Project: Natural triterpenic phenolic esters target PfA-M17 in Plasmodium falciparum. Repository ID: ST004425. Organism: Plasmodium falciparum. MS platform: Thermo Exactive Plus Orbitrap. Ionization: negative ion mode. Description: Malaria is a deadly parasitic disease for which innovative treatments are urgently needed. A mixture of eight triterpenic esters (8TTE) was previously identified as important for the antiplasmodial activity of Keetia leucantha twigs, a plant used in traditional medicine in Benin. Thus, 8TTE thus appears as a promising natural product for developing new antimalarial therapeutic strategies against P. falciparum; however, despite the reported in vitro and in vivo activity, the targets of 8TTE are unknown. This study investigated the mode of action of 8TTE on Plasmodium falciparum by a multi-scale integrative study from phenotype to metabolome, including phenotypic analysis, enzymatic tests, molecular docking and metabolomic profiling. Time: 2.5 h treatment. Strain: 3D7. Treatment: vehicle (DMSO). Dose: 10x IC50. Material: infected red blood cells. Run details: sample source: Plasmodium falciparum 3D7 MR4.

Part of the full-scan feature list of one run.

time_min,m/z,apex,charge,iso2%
5.09,179.055,9.2e6,1,1
5.19,425.080,6.8e6,1,8
5.21,195.050,1.2e8,1,1
5.21,391.108,7.2e6,1,3
5.27,241.011,1.1e7,-,-
5.38,247.093,7.1e6,1,1
5.46,141.016,5.3e6,-,-
5.54,141.016,5.6e6,-,-
5.56,141.016,5.6e6,-,-
5.80,141.016,5.9e6,-,-
5.91,141.016,6.0e6,-,-
6.12,164.071,9.6e6,-,-
6.16,164.071,3.2e7,-,-
6.22,164.071,5.3e7,1,-
6.25,165.074,5.0e6,1,-
6.43,141.016,5.3e6,-,-
6.49,141.016,5.3e6,-,-
6.59,445.052,1.7e7,1,3
6.59,96.969,5.3e6,-,-
6.60,96.969,6.1e6,-,-
6.63,96.969,1.1e7,-,-
6.64,96.969,1.4e7,-,-
6.64,141.016,5.3e6,-,-
6.65,96.969,1.6e7,-,-
6.67,96.969,2.3e7,-,-
6.68,96.969,2.7e7,-,-
6.71,96.969,4.2e7,-,-
6.72,96.969,4.6e7,-,-
6.77,96.969,9.2e7,-,-
6.80,96.969,1.7e8,-,-
6.83,96.969,1.9e8,-,-
6.86,96.969,4.1e8,-,-
6.87,87.045,5.2e6,-,-
6.91,87.045,6.1e6,-,-
6.92,96.969,5.7e8,-,-
6.92,194.946,3.5e8,-,-
6.92,176.935,8.6e7,-,-
6.95,96.969,9.7e8,-,-
6.95,194.941,5.1e6,-,-
6.97,96.969,1.0e9,-,-
7.00,96.969,1.2e9,-,-
7.00,176.935,1.5e8,1,-
7.00,98.973,9.5e6,-,-
7.00,196.950,9.5e6,-,-
7.02,96.969,1.3e9,-,-
7.02,194.946,6.3e8,-,-
7.02,87.045,5.1e6,-,-
7.03,294.926,6.9e6,-,-
7.03,140.976,5.4e6,-,-
7.04,194.946,6.5e8,1,2
7.04,176.935,1.7e8,-,-
7.04,87.045,5.9e6,-,-
7.05,96.969,1.5e9,1,1
7.05,292.922,2.8e8,-,-
7.05,390.899,6.0e7,-,-
7.05,488.876,1.6e7,-,-
7.05,156.990,7.2e6,1,-
7.07,176.935,1.6e8,-,-
7.08,96.969,1.4e9,1,-
7.09,96.969,1.3e9,1,-
7.10,194.949,8.7e6,-,-
7.11,96.969,1.3e9,-,-
7.11,586.852,6.2e6,-,-
7.14,96.969,1.2e9,-,-
7.15,96.969,1.1e9,-,-
7.17,87.045,6.3e6,-,-
7.20,96.969,1.1e9,-,-
7.21,96.969,7.9e8,-,-
7.21,196.950,7.1e6,-,-
7.23,96.969,7.3e8,-,-
7.26,96.969,5.7e8,-,-
7.28,176.935,8.0e7,-,-
7.28,87.045,6.3e6,-,-
7.30,96.969,4.1e8,-,-
7.31,140.976,5.4e6,-,-
7.36,356.998,2.2e7,1,2
7.36,454.975,1.0e7,1,3
7.36,87.045,6.1e6,-,-
7.37,259.021,4.3e7,1,-
7.38,96.969,1.3e8,-,-
7.41,96.969,7.8e7,-,-
7.49,289.212,7.2e6,1,1
7.49,87.045,5.8e6,-,-
7.51,265.168,8.9e6,1,32
7.51,141.016,7.2e6,1,1
7.52,304.114,5.0e6,1,1
7.53,132.946,5.4e6,-,-
7.55,132.946,5.0e6,-,-
7.59,96.969,6.3e6,-,-
7.61,96.969,7.2e6,-,-
7.66,171.006,2.8e7,1,1
7.71,146.045,5.4e6,1,1
7.77,89.024,1.6e7,-,-
7.78,89.024,2.5e7,-,-
7.81,89.024,4.6e7,1,1
7.84,89.024,4.7e7,1,1
7.84,256.160,2.7e7,1,67
7.85,89.024,4.4e7,-,-
7.88,89.024,3.2e7,-,-
7.90,89.024,3.6e7,-,-
7.95,128.035,8.5e7,1,1
7.95,200.097,8.3e6,1,67
7.97,144.030,5.6e6,1,1
7.97,129.038,4.9e6,1,-
8.05,141.016,7.4e6,-,-
8.05,96.969,6.1e6,-,-
8.08,110.985,1.2e7,1,1
8.09,110.985,1.3e7,1,1
8.11,141.016,8.1e6,-,-
8.14,141.016,8.7e6,-,-
8.18,96.969,6.8e6,-,-
8.18,87.045,6.1e6,-,-
8.30,141.016,1.1e7,-,-
8.32,141.016,9.9e6,-,-
8.33,247.093,8.1e6,1,1
8.38,87.045,6.3e6,-,-
8.41,203.082,5.2e6,1,-
8.43,141.016,1.2e7,-,-
8.46,87.045,6.2e6,-,-
8.53,306.075,9.7e7,1,4
8.70,141.016,1.6e7,-,-
8.74,141.016,1.7e7,-,-
8.80,87.045,7.4e6,-,-
8.81,141.016,1.8e7,-,-
8.92,141.016,1.8e7,-,-
8.92,96.969,5.7e6,-,-
9.12,146.965,7.7e6,-,-
9.17,155.009,5.3e6,1,1
9.21,87.045,6.8e6,1,-
9.23,103.040,5.5e6,-,-
9.25,141.016,2.0e7,1,1
9.25,96.969,5.7e6,-,-
9.28,103.040,5.7e6,-,-
9.31,87.008,5.5e6,-,-
9.36,87.045,7.1e6,-,-
9.36,103.040,6.3e6,1,-
9.36,87.008,5.4e6,-,-
9.44,141.016,1.8e7,-,-
9.44,87.008,1.2e7,-,-
9.45,169.011,4.9e6,1,-
9.46,87.045,6.7e6,-,-
9.47,87.008,1.7e7,1,1
9.47,103.040,5.8e6,-,-
9.49,87.008,1.9e7,1,1
9.49,103.040,6.0e6,-,-
9.60,662.100,4.9e7,1,4
9.60,662.601,6.4e6,1,-
9.72,141.017,1.2e7,-,-
9.76,214.181,1.9e7,1,-
9.78,141.017,1.2e7,-,-
9.90,141.017,1.2e7,-,-
9.94,214.181,2.9e7,-,-
9.94,141.017,1.2e7,-,-
9.98,141.017,1.3e7,-,-
10.06,214.181,3.3e7,-,-
10.09,214.181,3.5e7,-,-
10.13,141.017,1.3e7,-,-
10.15,214.181,4.0e7,-,-
10.18,214.181,4.0e7,-,-
10.22,141.017,1.3e7,-,-
10.25,214.181,4.0e7,-,-
10.33,141.017,1.4e7,-,-
10.37,214.181,4.5e7,-,-
10.40,141.016,1.4e7,-,-
10.45,214.181,5.1e7,-,-
10.51,214.181,5.1e7,-,-
10.57,323.028,4.0e7,1,2
10.64,141.016,1.4e7,-,-
10.73,214.181,5.4e7,1,-
10.73,276.198,4.9e6,-,-
10.74,141.016,1.4e7,-,-
10.74,296.183,5.9e6,1,-
10.84,141.017,1.5e7,-,-
10.91,141.016,1.4e7,-,-
10.96,347.039,3.3e7,1,1
10.96,362.050,8.3e6,1,1
11.05,214.181,1.3e7,-,-
11.06,141.016,1.5e7,1,1
11.12,214.181,3.2e7,-,-
11.17,214.181,3.7e7,1,-
11.23,317.057,3.5e7,1,4
11.24,261.037,1.5e7,-,-
11.26,259.022,1.1e7,1,2
11.27,261.037,2.5e7,1,2
11.28,483.183,9.5e6,1,3
11.28,345.238,5.6e6,1,2
11.28,226.144,5.6e6,1,-
11.35,214.181,3.5e7,-,-
11.35,217.002,8.8e6,-,-
11.40,214.181,3.6e7,1,1
11.43,177.076,5.4e6,-,-
11.46,117.019,1.0e7,-,-
11.48,117.019,3.9e7,-,-
11.50,117.019,5.5e7,1,-
11.50,346.055,9.4e6,1,1
11.52,117.019,8.8e7,1,1
11.53,117.019,9.2e7,1,1
11.54,199.022,5.3e6,1,-
11.59,173.081,6.5e6,-,-
11.59,169.048,5.8e6,-,-
